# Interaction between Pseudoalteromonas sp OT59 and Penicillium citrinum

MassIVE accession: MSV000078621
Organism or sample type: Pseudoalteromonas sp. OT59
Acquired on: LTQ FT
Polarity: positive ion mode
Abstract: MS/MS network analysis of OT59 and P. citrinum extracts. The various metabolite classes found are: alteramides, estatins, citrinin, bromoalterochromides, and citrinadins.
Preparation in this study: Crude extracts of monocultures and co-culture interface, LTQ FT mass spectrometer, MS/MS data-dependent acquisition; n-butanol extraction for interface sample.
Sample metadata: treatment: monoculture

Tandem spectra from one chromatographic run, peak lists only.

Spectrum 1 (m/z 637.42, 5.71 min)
[522.130, 38] [523.518, 39] [576.289, 45] [578.379, 100] [579.304, 39] [592.307, 42] [593.340, 48] [601.494, 33] [618.435, 83] [619.368, 59].

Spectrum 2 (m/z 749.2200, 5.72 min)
[548.397, 46] [561.404, 47] [629.693, 57] [630.754, 32] [690.371, 34] [704.349, 44] [712.292, 35] [721.510, 30] [730.328, 100] [731.330, 86].

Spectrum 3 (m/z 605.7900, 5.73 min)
[483.547, 29] [487.007, 37] [488.405, 27] [489.319, 30] [545.287, 24] [547.025, 62] [561.226, 30] [569.240, 55] [587.192, 100] [588.343, 31].

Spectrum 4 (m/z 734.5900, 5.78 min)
[615.744, 41] [618.166, 32] [620.244, 30] [675.359, 54] [676.290, 100] [689.525, 25] [697.373, 26] [715.634, 56] [716.399, 52] [717.437, 30].

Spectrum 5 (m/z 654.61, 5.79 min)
[538.070, 49] [540.315, 24] [594.266, 29] [596.313, 31] [609.207, 30] [610.382, 36] [618.177, 52] [635.480, 82] [636.284, 100] [637.391, 52].

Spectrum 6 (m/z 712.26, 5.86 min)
[560.198, 13] [595.126, 12] [651.371, 12] [653.193, 25] [654.226, 24] [655.411, 30] [675.264, 18] [693.328, 44] [694.228, 100] [695.184, 19].

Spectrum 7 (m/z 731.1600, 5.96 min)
[611.947, 43] [614.118, 70] [616.163, 48] [670.317, 78] [671.430, 47] [672.309, 100] [686.556, 60] [694.341, 58] [712.568, 97] [713.396, 64].

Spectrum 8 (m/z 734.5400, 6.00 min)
[615.647, 71] [617.317, 41] [618.280, 38] [675.460, 76] [676.360, 100] [689.466, 33] [697.442, 25] [715.368, 45] [716.331, 76] [717.330, 37].

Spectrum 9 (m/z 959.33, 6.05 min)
[799.219, 4] [827.184, 16] [828.162, 32] [829.302, 11] [845.248, 100] [846.257, 26] [880.215, 11] [914.210, 13] [940.439, 8] [941.275, 9].

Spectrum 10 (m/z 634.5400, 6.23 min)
[513.466, 71] [518.019, 75] [520.291, 77] [576.352, 100] [590.328, 59] [591.233, 47] [597.517, 72] [598.410, 42] [615.495, 82] [616.372, 59].

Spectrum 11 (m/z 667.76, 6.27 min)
[548.736, 69] [550.872, 85] [607.302, 33] [608.917, 74] [623.485, 43] [624.288, 47] [631.334, 47] [648.310, 51] [649.298, 100] [650.307, 53].

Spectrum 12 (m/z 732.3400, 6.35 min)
[557.231, 37] [613.278, 93] [615.275, 91] [671.403, 52] [673.329, 92] [674.273, 45] [688.277, 46] [695.162, 59] [713.229, 71] [714.364, 100].

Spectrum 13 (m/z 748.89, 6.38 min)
[547.371, 100] [548.453, 32] [560.357, 74] [631.931, 32] [689.612, 32] [690.413, 35] [712.134, 30] [729.401, 70] [730.387, 53] [731.327, 44].

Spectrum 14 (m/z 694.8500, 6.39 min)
[571.545, 31] [573.579, 49] [576.331, 30] [622.291, 70] [636.284, 35] [650.384, 28] [658.213, 43] [675.567, 45] [676.446, 100] [677.318, 44].

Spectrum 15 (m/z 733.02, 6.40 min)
[503.477, 56] [616.237, 46] [618.861, 52] [673.291, 43] [674.365, 42] [688.463, 46] [697.259, 42] [714.374, 100] [715.276, 83] [716.258, 47].

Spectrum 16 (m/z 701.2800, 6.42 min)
[582.447, 45] [584.567, 65] [627.888, 42] [642.232, 100] [656.420, 50] [657.185, 57] [664.456, 67] [673.220, 58] [682.502, 85] [683.423, 62].

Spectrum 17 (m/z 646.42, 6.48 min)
[527.412, 31] [533.376, 42] [587.372, 44] [588.224, 55] [601.394, 29] [607.285, 26] [609.369, 60] [615.420, 28] [627.393, 100] [628.327, 73].

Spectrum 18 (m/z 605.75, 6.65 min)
[483.560, 39] [485.519, 42] [486.888, 38] [488.825, 83] [545.183, 32] [547.128, 100] [561.238, 49] [569.331, 82] [587.075, 85] [588.374, 38].

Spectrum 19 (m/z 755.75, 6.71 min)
[623.268, 4] [641.283, 11] [682.373, 10] [696.315, 5] [710.164, 6] [711.241, 7] [736.438, 15] [737.421, 60] [738.258, 100] [739.307, 13].

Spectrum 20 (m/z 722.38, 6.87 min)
[518.405, 29] [538.080, 38] [601.449, 31] [606.508, 29] [663.397, 62] [664.359, 30] [677.225, 39] [703.338, 86] [704.309, 100] [705.290, 39].

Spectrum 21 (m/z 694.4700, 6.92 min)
[571.533, 79] [573.384, 82] [576.569, 36] [577.372, 61] [578.202, 45] [622.351, 79] [635.466, 61] [636.392, 36] [675.253, 86] [676.448, 100].

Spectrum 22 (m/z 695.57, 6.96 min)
[576.318, 31] [578.624, 22] [622.385, 32] [623.389, 21] [634.266, 22] [636.553, 25] [659.175, 25] [676.377, 67] [677.375, 100] [678.270, 32].

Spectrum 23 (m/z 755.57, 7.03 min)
[623.397, 5] [641.286, 8] [682.251, 9] [694.230, 5] [697.341, 5] [710.313, 4] [711.304, 6] [736.638, 20] [737.540, 79] [738.310, 100].

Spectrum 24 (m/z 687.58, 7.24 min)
[499.247, 60] [517.214, 65] [555.150, 90] [628.328, 46] [629.337, 36] [643.464, 56] [650.475, 37] [668.366, 100] [669.393, 95] [670.378, 54].

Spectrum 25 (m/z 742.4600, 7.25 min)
[625.015, 18] [671.118, 39] [683.214, 31] [698.519, 47] [699.210, 100] [700.208, 22] [705.297, 24] [723.273, 49] [724.299, 73] [725.279, 32].

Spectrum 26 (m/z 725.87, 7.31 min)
[588.584, 36] [606.586, 36] [608.699, 43] [667.266, 34] [668.227, 37] [681.512, 38] [689.113, 32] [706.513, 40] [707.409, 100] [708.272, 91].

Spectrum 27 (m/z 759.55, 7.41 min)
[555.362, 35] [678.510, 31] [700.531, 30] [714.369, 42] [715.177, 97] [716.175, 34] [717.207, 38] [740.342, 70] [741.338, 100] [742.269, 51].

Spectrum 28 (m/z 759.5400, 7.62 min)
[499.310, 23] [687.187, 38] [700.383, 25] [714.475, 35] [715.205, 85] [716.198, 34] [722.499, 23] [740.410, 60] [741.288, 100] [742.223, 26].

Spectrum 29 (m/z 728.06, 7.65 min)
[517.342, 18] [610.822, 28] [656.226, 24] [667.298, 19] [669.367, 36] [670.309, 19] [671.317, 22] [691.279, 39] [709.431, 100] [710.315, 62].

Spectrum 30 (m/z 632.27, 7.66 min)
[511.567, 85] [515.318, 26] [551.311, 100] [571.401, 33] [573.244, 38] [574.281, 26] [587.317, 28] [595.191, 38] [613.311, 67] [614.380, 57].

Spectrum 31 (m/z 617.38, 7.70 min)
[497.514, 100] [537.611, 54] [556.303, 72] [557.219, 39] [558.440, 90] [559.297, 50] [572.453, 50] [573.309, 46] [598.380, 70] [599.397, 57].

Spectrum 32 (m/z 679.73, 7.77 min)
[543.524, 41] [561.178, 100] [563.060, 36] [609.226, 37] [621.275, 41] [636.237, 62] [637.326, 57] [660.415, 31] [661.382, 62] [662.385, 50].

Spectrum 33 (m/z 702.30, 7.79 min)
[510.411, 46] [583.256, 60] [585.248, 72] [644.130, 49] [657.342, 65] [658.303, 53] [665.393, 100] [673.107, 64] [683.517, 90] [684.389, 76].

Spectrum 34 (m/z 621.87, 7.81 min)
[499.529, 100] [501.502, 98] [550.335, 45] [563.194, 76] [577.236, 68] [578.204, 46] [579.213, 48] [593.267, 75] [603.300, 56] [604.395, 76].

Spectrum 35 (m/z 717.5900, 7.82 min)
[534.290, 40] [602.234, 51] [656.375, 46] [657.357, 41] [658.347, 62] [659.298, 42] [680.289, 36] [698.299, 89] [699.321, 100] [700.193, 94].

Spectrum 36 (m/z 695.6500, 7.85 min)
[576.941, 33] [579.186, 30] [598.167, 23] [622.181, 37] [637.194, 41] [650.431, 24] [652.175, 23] [676.427, 100] [677.365, 76] [678.272, 35].

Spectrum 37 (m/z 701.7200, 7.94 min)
[587.463, 38] [630.047, 69] [644.052, 45] [657.038, 58] [659.204, 45] [664.390, 44] [672.882, 69] [682.487, 87] [683.430, 100] [684.363, 93].

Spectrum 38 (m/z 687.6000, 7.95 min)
[499.286, 49] [517.135, 77] [555.297, 100] [628.570, 29] [629.455, 30] [650.430, 33] [651.305, 31] [668.372, 83] [669.317, 71] [670.204, 50].

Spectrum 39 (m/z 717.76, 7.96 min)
[535.180, 38] [600.879, 64] [602.976, 73] [656.331, 45] [659.353, 54] [680.622, 46] [698.416, 88] [699.345, 87] [700.154, 100] [701.082, 45].

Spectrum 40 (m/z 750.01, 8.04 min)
[547.263, 18] [548.359, 35] [629.537, 15] [633.095, 18] [678.344, 100] [704.993, 32] [706.230, 24] [730.474, 27] [731.269, 44] [732.232, 53].

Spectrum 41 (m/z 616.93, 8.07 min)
[498.174, 44] [500.108, 73] [556.401, 100] [558.093, 91] [559.146, 58] [560.343, 44] [572.471, 50] [580.202, 72] [598.407, 91] [599.159, 97].

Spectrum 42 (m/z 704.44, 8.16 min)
[503.463, 100] [520.150, 30] [521.271, 12] [587.464, 16] [617.257, 19] [640.379, 13] [646.528, 18] [668.115, 12] [685.210, 50] [686.322, 83].

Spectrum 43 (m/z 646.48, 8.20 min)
[527.522, 43] [529.902, 26] [533.314, 36] [585.382, 30] [587.407, 40] [588.239, 35] [603.317, 24] [609.323, 52] [627.371, 100] [628.362, 59].

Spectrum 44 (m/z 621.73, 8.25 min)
[499.571, 53] [500.562, 43] [501.533, 64] [550.301, 62] [561.170, 50] [563.193, 51] [577.263, 47] [585.186, 52] [593.312, 62] [603.569, 100].

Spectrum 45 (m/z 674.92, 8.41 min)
[555.446, 35] [556.219, 23] [558.271, 38] [615.660, 23] [616.379, 62] [630.297, 38] [638.273, 31] [656.280, 81] [657.233, 100] [658.207, 85].

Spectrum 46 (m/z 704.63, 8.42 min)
[503.384, 34] [520.173, 27] [522.320, 18] [585.524, 18] [588.047, 19] [640.462, 17] [645.339, 17] [685.489, 41] [686.420, 100] [687.245, 23].

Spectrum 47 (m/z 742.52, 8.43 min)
[555.402, 39] [671.199, 44] [683.241, 59] [697.589, 36] [698.466, 36] [699.221, 100] [700.248, 32] [723.419, 76] [724.337, 61] [725.269, 36].

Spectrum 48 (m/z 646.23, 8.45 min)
[530.081, 41] [585.679, 52] [587.394, 63] [601.375, 32] [607.172, 33] [608.725, 37] [609.389, 33] [615.437, 33] [627.410, 100] [628.364, 82].

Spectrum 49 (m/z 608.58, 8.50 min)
[490.785, 39] [492.279, 43] [547.801, 43] [550.168, 97] [551.369, 36] [572.259, 51] [589.349, 41] [590.217, 99] [591.327, 100] [592.286, 42].

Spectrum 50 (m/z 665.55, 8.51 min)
[533.263, 6] [543.693, 12] [544.518, 100] [545.562, 7] [548.780, 5] [584.522, 5] [593.259, 4] [621.169, 15] [622.246, 5] [646.496, 5].

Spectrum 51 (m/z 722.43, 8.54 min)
[510.362, 25] [518.398, 27] [556.273, 30] [606.375, 27] [661.309, 27] [663.370, 43] [664.391, 34] [677.363, 34] [703.469, 58] [704.284, 100].

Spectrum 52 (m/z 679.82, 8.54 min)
[543.606, 30] [558.581, 51] [559.604, 25] [561.400, 100] [563.229, 31] [635.354, 24] [636.464, 35] [643.440, 43] [661.408, 47] [662.505, 38].

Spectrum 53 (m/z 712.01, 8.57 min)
[597.218, 11] [652.682, 11] [653.406, 13] [654.264, 14] [655.304, 27] [667.312, 14] [675.203, 13] [693.406, 47] [694.303, 100] [695.304, 19].

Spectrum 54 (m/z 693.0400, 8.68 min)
[539.357, 63] [572.560, 99] [576.251, 65] [620.266, 63] [634.272, 77] [648.628, 37] [649.352, 50] [656.232, 38] [674.307, 100] [675.393, 83].

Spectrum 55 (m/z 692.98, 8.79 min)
[571.751, 58] [572.615, 100] [576.168, 76] [620.205, 64] [634.229, 52] [635.307, 32] [648.276, 45] [649.259, 42] [674.263, 74] [675.424, 62].

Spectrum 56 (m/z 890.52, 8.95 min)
[525.227, 51] [526.290, 96] [548.176, 76] [639.281, 46] [640.263, 93] [758.274, 65] [759.279, 100] [776.356, 38] [871.611, 47] [872.417, 54].

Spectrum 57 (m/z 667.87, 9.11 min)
[548.661, 57] [550.799, 43] [596.323, 29] [609.105, 58] [623.542, 53] [624.380, 95] [625.204, 32] [631.053, 49] [649.463, 100] [650.368, 53].

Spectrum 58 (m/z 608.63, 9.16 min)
[491.988, 37] [492.683, 43] [495.387, 33] [550.359, 72] [551.431, 47] [572.356, 74] [589.658, 51] [590.397, 83] [591.309, 100] [592.398, 60].

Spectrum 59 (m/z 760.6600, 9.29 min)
[499.273, 35] [517.264, 42] [555.326, 30] [701.268, 30] [703.512, 39] [715.554, 35] [716.326, 39] [717.278, 51] [741.325, 85] [742.316, 100].

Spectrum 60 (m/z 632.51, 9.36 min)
[511.464, 100] [512.656, 25] [551.474, 43] [561.165, 19] [573.466, 19] [574.263, 19] [587.349, 36] [595.480, 22] [613.232, 40] [614.304, 45].

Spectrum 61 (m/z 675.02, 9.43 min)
[556.370, 35] [558.231, 52] [614.020, 47] [615.576, 27] [616.343, 51] [630.366, 52] [638.264, 32] [656.338, 86] [657.266, 100] [658.280, 80].

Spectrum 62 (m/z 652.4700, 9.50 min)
[538.358, 28] [591.240, 31] [593.207, 46] [594.179, 41] [607.359, 38] [613.168, 27] [615.180, 53] [633.367, 75] [634.390, 100] [635.312, 26].

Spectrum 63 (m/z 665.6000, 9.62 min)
[533.450, 13] [543.617, 13] [544.537, 100] [545.579, 13] [548.642, 18] [620.335, 16] [621.278, 29] [622.249, 14] [623.246, 18] [647.327, 24].

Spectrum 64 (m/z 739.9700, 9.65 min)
[619.236, 10] [666.688, 21] [667.291, 100] [668.267, 20] [681.293, 19] [695.345, 22] [696.352, 11] [703.148, 13] [720.959, 38] [722.328, 21].

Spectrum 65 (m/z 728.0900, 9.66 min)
[596.429, 33] [611.158, 39] [667.164, 30] [669.353, 33] [670.323, 23] [691.253, 25] [692.294, 21] [709.366, 100] [710.318, 81] [711.290, 27].

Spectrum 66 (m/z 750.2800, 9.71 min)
[629.587, 15] [634.157, 12] [678.281, 100] [690.856, 18] [691.740, 22] [705.482, 16] [713.325, 13] [721.396, 19] [731.349, 30] [732.403, 43].

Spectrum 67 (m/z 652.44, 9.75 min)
[538.196, 29] [591.347, 43] [593.366, 61] [594.367, 32] [607.454, 63] [608.395, 37] [613.275, 43] [615.359, 69] [633.377, 79] [634.330, 100].
